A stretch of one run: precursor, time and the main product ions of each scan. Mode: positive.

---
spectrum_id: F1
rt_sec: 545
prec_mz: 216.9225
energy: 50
x: [53.6062, 72.0809, 80.9481, 107.4576, 148.4751]
RelativeIntensity: [30, 100, 74, 33, 32]

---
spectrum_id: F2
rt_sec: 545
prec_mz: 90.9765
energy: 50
x: [44.3824, 51.3488, 70.0594, 75.6391, 83.7614]
RelativeIntensity: [100, 97, 92, 83, 86]

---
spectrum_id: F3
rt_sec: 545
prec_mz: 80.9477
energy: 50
x: [60.5493, 68.7283]
RelativeIntensity: [94, 100]

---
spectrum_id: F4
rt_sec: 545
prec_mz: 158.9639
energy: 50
x: [47.1948, 51.3111, 82.6225]
RelativeIntensity: [92, 90, 100]

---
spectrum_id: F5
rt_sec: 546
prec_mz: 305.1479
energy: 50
x: [58.0651, 91.0540, 92.0575, 213.2421]
RelativeIntensity: [36, 100, 40, 16]

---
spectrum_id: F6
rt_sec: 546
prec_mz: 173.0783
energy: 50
x: [70.0651, 79.6035, 83.5294, 93.9248, 131.6567, 156.9196]
RelativeIntensity: [100, 79, 70, 78, 70, 67]

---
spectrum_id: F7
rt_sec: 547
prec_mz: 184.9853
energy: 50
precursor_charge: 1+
x: [64.0832, 79.0756, 80.8834, 121.0635]
RelativeIntensity: [100, 100, 88, 96]

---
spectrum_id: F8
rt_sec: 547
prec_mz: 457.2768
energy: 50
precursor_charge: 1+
x: [68.9835, 69.2926, 95.3704, 228.4171, 457.2807]
RelativeIntensity: [7, 7, 8, 100, 13]

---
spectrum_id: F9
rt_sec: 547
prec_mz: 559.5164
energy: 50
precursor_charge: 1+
x: [228.3954, 228.4265, 504.0894, 559.5163]
RelativeIntensity: [22, 100, 10, 33]

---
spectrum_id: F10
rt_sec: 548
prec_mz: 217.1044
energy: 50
x: [48.4054, 72.0807, 75.2066, 80.9477, 112.3507]
RelativeIntensity: [33, 57, 34, 100, 30]

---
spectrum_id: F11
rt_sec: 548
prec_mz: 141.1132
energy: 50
x: [52.4322, 72.0810, 72.7516, 79.5000, 105.6146, 141.1140]
RelativeIntensity: [55, 100, 65, 52, 62, 82]

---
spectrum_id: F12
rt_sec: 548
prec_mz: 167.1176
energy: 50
x: [121.0840, 122.0947, 139.1234, 149.1925]
RelativeIntensity: [100, 27, 44, 30]

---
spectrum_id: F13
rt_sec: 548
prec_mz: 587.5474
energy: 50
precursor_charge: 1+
x: [73.7112, 86.1537, 196.3065, 228.4103, 299.8423, 587.5520]
RelativeIntensity: [38, 41, 43, 58, 37, 100]

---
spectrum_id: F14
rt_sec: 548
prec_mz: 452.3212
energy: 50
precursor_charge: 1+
x: [50.6336, 62.2486, 66.1387, 79.7752, 88.6060, 89.0598, 92.1714, 228.4052, 228.4320]
RelativeIntensity: [50, 49, 47, 50, 48, 56, 50, 100, 71]

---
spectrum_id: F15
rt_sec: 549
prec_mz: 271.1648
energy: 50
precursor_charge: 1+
x: [64.6947, 70.0648, 85.4427, 85.6689, 228.4069]
RelativeIntensity: [18, 18, 18, 19, 100]

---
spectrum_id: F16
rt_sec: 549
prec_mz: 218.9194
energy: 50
x: [51.1535, 60.9662, 72.8141, 82.9448, 89.2685, 103.3337, 109.5801, 123.2541, 132.2975]
RelativeIntensity: [86, 100, 87, 94, 86, 99, 88, 88, 96]

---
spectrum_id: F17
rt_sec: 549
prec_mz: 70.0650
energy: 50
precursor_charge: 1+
x: [57.6301, 70.0650]
RelativeIntensity: [1, 100]

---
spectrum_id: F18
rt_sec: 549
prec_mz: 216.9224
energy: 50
x: [59.9301, 72.0808, 80.9478, 100.9012, 106.0454, 177.0544]
RelativeIntensity: [29, 60, 100, 32, 35, 36]

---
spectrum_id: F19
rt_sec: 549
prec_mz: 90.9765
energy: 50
x: [62.9513, 67.5979, 86.5627]
RelativeIntensity: [90, 100, 98]

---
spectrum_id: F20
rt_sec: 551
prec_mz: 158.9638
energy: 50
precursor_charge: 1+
x: [47.0027, 47.9521, 49.9329, 52.0799, 57.8927, 59.0807, 60.0927, 61.8855, 64.9296, 70.8770, 71.8855, 71.9650, 74.9130, 84.0504, 102.9755, 115.1341, 120.0494, 138.0195, 146.1600, 146.8443]
RelativeIntensity: [68, 68, 74, 88, 70, 77, 91, 98, 77, 100, 88, 85, 84, 83, 80, 83, 90, 72, 77, 97]

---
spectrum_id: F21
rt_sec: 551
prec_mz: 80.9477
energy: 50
x: [54.0337]
RelativeIntensity: [100]

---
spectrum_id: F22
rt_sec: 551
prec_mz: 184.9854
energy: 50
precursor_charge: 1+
x: [89.7095, 102.6654, 103.5525, 108.8173, 129.8986]
RelativeIntensity: [80, 81, 83, 80, 100]

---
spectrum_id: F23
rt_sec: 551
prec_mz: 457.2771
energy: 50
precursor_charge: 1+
x: [69.9043, 251.8573, 330.7385, 439.2701, 457.2822]
RelativeIntensity: [46, 39, 41, 45, 100]

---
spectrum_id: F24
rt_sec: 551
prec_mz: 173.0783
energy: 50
x: [55.5912, 69.9447, 70.0653, 113.3430, 115.8959]
RelativeIntensity: [70, 76, 100, 86, 71]

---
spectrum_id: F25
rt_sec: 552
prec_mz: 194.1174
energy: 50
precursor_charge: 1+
x: [68.2542, 98.2821, 107.0492, 110.6579, 135.0443, 194.1163]
RelativeIntensity: [26, 36, 36, 28, 100, 65]

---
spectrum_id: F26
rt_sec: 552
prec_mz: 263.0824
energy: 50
x: [80.9573, 124.1758, 186.1957, 191.0279, 228.4102, 236.5993]
RelativeIntensity: [24, 24, 27, 24, 100, 27]

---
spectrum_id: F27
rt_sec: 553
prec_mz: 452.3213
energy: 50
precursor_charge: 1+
x: [74.7708, 92.2619, 122.6388, 155.0709, 174.4439, 184.4485, 228.4278]
RelativeIntensity: [25, 26, 25, 31, 24, 24, 100]

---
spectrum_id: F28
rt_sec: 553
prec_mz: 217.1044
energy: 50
x: [72.0807, 80.9476, 109.9393, 217.1043]
RelativeIntensity: [100, 58, 45, 60]

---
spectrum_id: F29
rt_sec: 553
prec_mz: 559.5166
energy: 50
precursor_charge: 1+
x: [73.5174, 115.8888, 198.5530, 207.9088, 228.4209, 559.5197]
RelativeIntensity: [46, 42, 58, 43, 98, 100]

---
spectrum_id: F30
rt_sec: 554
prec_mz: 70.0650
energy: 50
x: [70.0650]
RelativeIntensity: [100]

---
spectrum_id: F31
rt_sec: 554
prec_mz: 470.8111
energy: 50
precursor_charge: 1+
x: [55.9301, 143.0518, 251.7863, 258.1913]
RelativeIntensity: [82, 97, 93, 100]

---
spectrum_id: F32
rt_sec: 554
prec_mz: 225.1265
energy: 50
x: [58.0651, 78.0713, 84.0444, 86.0601, 86.0966, 143.8433, 200.0371, 225.1254]
RelativeIntensity: [70, 33, 100, 34, 65, 39, 33, 52]

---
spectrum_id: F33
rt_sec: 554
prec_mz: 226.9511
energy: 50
x: [68.0492, 101.8609, 125.9179, 153.1398]
RelativeIntensity: [100, 70, 68, 84]

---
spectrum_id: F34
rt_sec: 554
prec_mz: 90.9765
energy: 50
x: [41.8024, 42.4134, 68.4117]
RelativeIntensity: [97, 99, 100]

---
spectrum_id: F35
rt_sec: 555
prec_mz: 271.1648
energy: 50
x: [57.1237, 69.8647, 70.0651, 74.5407, 91.3335, 92.3370, 98.2163, 109.6544, 144.5242, 159.3297, 169.8177, 228.4091, 228.4358]
RelativeIntensity: [32, 28, 52, 31, 33, 33, 32, 30, 37, 36, 34, 100, 31]

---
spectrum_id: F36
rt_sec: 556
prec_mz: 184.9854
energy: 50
x: [49.5942, 77.3885, 92.5197, 117.9798, 133.5625]
RelativeIntensity: [88, 75, 75, 100, 87]

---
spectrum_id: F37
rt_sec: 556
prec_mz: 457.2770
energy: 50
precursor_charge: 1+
x: [57.8119, 91.2802, 107.6895, 122.3708, 228.4111, 457.2795]
RelativeIntensity: [26, 27, 29, 31, 100, 66]

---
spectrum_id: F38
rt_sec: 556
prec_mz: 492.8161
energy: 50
x: [58.0893, 86.0882, 205.9467, 213.2380, 337.7614]
RelativeIntensity: [78, 85, 93, 88, 100]

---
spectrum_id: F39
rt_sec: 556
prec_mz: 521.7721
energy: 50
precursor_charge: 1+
x: [55.5759, 58.4600, 129.7728, 228.4060, 228.4382, 337.0610, 388.0081, 401.2356]
RelativeIntensity: [8, 11, 10, 100, 34, 9, 9, 9]

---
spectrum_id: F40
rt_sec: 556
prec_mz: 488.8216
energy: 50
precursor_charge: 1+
x: [82.7079, 106.6623, 149.5949, 158.6543, 228.4110, 380.6175]
RelativeIntensity: [7, 7, 8, 7, 100, 7]

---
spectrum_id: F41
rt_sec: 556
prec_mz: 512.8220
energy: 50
x: [142.5385, 216.6086, 228.4159, 347.7192]
RelativeIntensity: [41, 42, 100, 43]

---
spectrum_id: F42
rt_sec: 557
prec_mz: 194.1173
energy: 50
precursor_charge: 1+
x: [45.2579, 48.4972, 107.0496, 135.0441, 154.2320, 194.1181]
RelativeIntensity: [31, 27, 32, 100, 28, 74]

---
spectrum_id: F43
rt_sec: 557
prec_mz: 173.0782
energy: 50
x: [61.0151, 70.0649, 71.0767, 87.0917]
RelativeIntensity: [29, 65, 25, 100]

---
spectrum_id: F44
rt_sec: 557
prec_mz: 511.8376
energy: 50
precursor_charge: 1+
x: [80.2631, 80.6116, 154.2828, 158.9232, 199.0276, 228.4176]
RelativeIntensity: [20, 17, 20, 19, 20, 100]

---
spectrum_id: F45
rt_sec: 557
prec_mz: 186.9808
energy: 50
x: [53.9390, 56.0865, 67.0483, 76.0730, 88.0382, 94.0213, 95.0832, 96.0797, 100.0407, 104.1229, 104.9826, 115.9582, 127.0769, 127.1175, 138.8528, 150.8960, 151.0619, 151.8728, 153.8801, 158.1108, 158.1363, 158.1534, 166.1768, 167.9728]
RelativeIntensity: [87, 82, 86, 85, 87, 80, 90, 80, 91, 84, 90, 96, 99, 81, 80, 79, 100, 72, 93, 88, 88, 70, 98, 100]

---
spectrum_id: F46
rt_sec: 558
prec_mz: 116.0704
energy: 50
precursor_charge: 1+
x: [70.0650, 116.0705]
RelativeIntensity: [100, 22]

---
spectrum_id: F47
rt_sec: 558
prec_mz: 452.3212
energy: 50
x: [53.7882, 68.6542, 69.6279, 89.0598, 228.4120, 413.3728]
RelativeIntensity: [34, 33, 35, 35, 100, 36]

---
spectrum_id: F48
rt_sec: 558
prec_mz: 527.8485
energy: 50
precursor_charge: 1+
x: [63.1772, 90.5223, 112.4338, 118.7048, 150.8103, 228.4233, 449.9656]
RelativeIntensity: [7, 8, 7, 7, 9, 100, 8]

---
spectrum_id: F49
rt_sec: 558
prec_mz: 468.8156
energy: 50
x: [69.6557, 71.3503, 81.2963, 219.5373, 228.4218, 237.8603, 299.2035, 316.7951]
RelativeIntensity: [26, 24, 24, 24, 100, 22, 30, 36]

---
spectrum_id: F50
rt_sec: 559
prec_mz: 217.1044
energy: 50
x: [56.9980, 72.0809, 83.4655, 99.0620, 191.3944]
RelativeIntensity: [56, 100, 55, 53, 63]

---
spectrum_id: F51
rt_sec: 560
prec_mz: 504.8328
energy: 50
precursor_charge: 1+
x: [89.8883, 143.8545, 160.9921, 182.1307, 434.2227]
RelativeIntensity: [83, 81, 85, 100, 86]

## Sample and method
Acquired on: Thermo Orbitrap Exploris 240
Run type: blank
Sample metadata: material: Bacterial cells
Project: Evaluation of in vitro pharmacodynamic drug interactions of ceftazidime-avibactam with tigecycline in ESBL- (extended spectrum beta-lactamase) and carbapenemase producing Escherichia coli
